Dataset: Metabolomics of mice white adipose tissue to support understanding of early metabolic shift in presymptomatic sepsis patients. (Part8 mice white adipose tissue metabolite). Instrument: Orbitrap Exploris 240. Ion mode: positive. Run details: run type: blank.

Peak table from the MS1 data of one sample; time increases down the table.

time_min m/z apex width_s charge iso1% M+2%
13.19 239.126 5.0e4 4 - - -
13.20 629.503 8.5e4 7 - - -
13.20 402.358 6.0e4 28 - - -
13.20 554.411 5.3e4 5 - - -
13.20 612.374 5.2e4 9 - - -
13.20 700.426 5.1e4 5 - - -
13.21 127.112 7.1e4 18 - - -
13.21 253.946 6.8e4 8 - - -
13.21 268.227 6.2e4 14 - - -
13.21 326.147 6.2e4 18 - - -
13.21 93.070 5.7e4 7 - - -
13.21 144.102 5.3e4 7 - - -
13.21 397.272 5.0e4 5 - - -
13.22 521.829 7.3e4 25 - - -
13.22 565.855 6.7e4 9 - - -
13.22 365.303 6.4e4 3 - - -
13.22 114.055 5.4e4 3 - - -
13.23 207.159 6.8e4 3 - - -
13.23 85.101 6.5e4 9 - - -
13.23 121.954 5.7e4 5 - - -
13.23 309.227 4.8e4 6 - - -
13.24 628.499 1.9e5 11 - - -
13.24 96.044 8.1e4 57 - - -
13.24 158.962 7.4e4 17 - - -
13.24 343.296 7.3e4 26 - - -
13.24 199.126 6.9e4 36 - - -
13.25 184.133 5.9e4 10 - - -
13.25 154.123 5.2e4 3 - - -
13.25 237.221 5.1e4 5 - - -
13.26 585.476 7.8e4 8 - - -
13.26 67.054 6.7e4 17 - - -
13.26 269.174 5.0e4 8 - - -
13.28 296.899 8.9e4 19 - - -
13.28 113.096 8.0e4 65 - - -
13.28 521.773 6.9e4 11 - - -
13.28 700.260 6.2e4 9 - - -
13.28 470.812 6.1e4 13 - - -
13.29 732.553 1.1e5 91 - - -
13.29 528.768 7.3e4 46 - - -
13.29 760.463 6.7e4 70 - - -
13.29 253.143 6.6e4 26 - - -
13.29 73.969 6.6e4 11 - - -
13.29 282.204 5.1e4 3 - - -
13.30 584.473 2.6e5 9 - - -
13.30 326.147 6.7e4 24 - - -
13.30 123.055 6.3e4 9 - - -
13.30 288.290 5.3e4 5 - - -
13.30 448.350 5.0e4 5 - - -
13.30 104.071 4.9e4 4 - - -
13.31 579.361 8.7e4 28 - - -
13.31 172.170 7.8e4 21 - - -
13.31 380.337 7.7e4 60 - - -
13.31 619.527 7.1e4 56 - - -
13.31 609.881 6.0e4 16 - - -
13.31 529.332 5.8e4 5 - - -
13.31 225.185 5.6e4 6 - - -
13.32 481.817 7.0e4 18 - - -
13.32 285.206 6.2e4 7 - - -
13.32 614.484 6.0e4 6 - - -
13.32 332.289 5.8e4 7 - - -
13.33 552.484 6.4e4 11 - - -
13.33 440.268 5.9e4 14 - - -
13.33 185.154 5.9e4 8 - - -
13.33 207.159 5.3e4 7 - - -
13.34 385.136 7.9e4 12 - - -
13.34 256.300 5.6e4 7 - - -
13.34 347.125 5.6e4 12 - - -
13.34 384.838 5.6e4 8 - - -
13.34 454.767 5.6e4 9 - - -
13.35 540.447 2.5e5 11 1 38 -
13.35 653.406 7.0e4 7 - - -
13.35 719.703 6.4e4 15 - - -
13.35 128.964 5.9e4 7 - - -
13.36 656.494 8.2e4 9 - - -
13.36 230.890 8.1e4 42 - - -
13.36 471.796 7.5e4 40 - - -
13.36 601.375 7.4e4 4 - - -
13.36 297.242 7.0e4 13 - - -
13.36 287.269 6.8e4 22 - - -
13.36 499.765 5.5e4 3 - - -
13.37 241.180 5.3e4 9 - - -
13.37 477.803 5.0e4 4 - - -
13.38 587.868 7.8e4 9 - - -
13.38 206.988 7.5e4 16 - - -
13.38 311.295 7.1e4 24 - - -
13.38 104.071 6.1e4 8 - - -
13.38 319.284 6.1e4 13 - - -
13.40 496.421 2.8e5 10 1 33 -
13.40 469.295 9.0e4 45 - - -
13.40 244.227 6.8e4 26 - - -
13.40 511.328 6.3e4 18 - - -
13.40 615.455 4.9e4 7 - - -
13.41 154.123 6.0e4 12 - - -
13.41 158.118 5.6e4 14 - - -
13.42 133.959 6.1e4 12 - - -
13.42 218.212 5.0e4 4 - - -
13.43 291.195 8.2e4 93 - - -
13.43 73.969 6.8e4 6 - - -
13.43 453.398 6.8e4 9 - - -
13.43 365.303 6.6e4 10 - - -
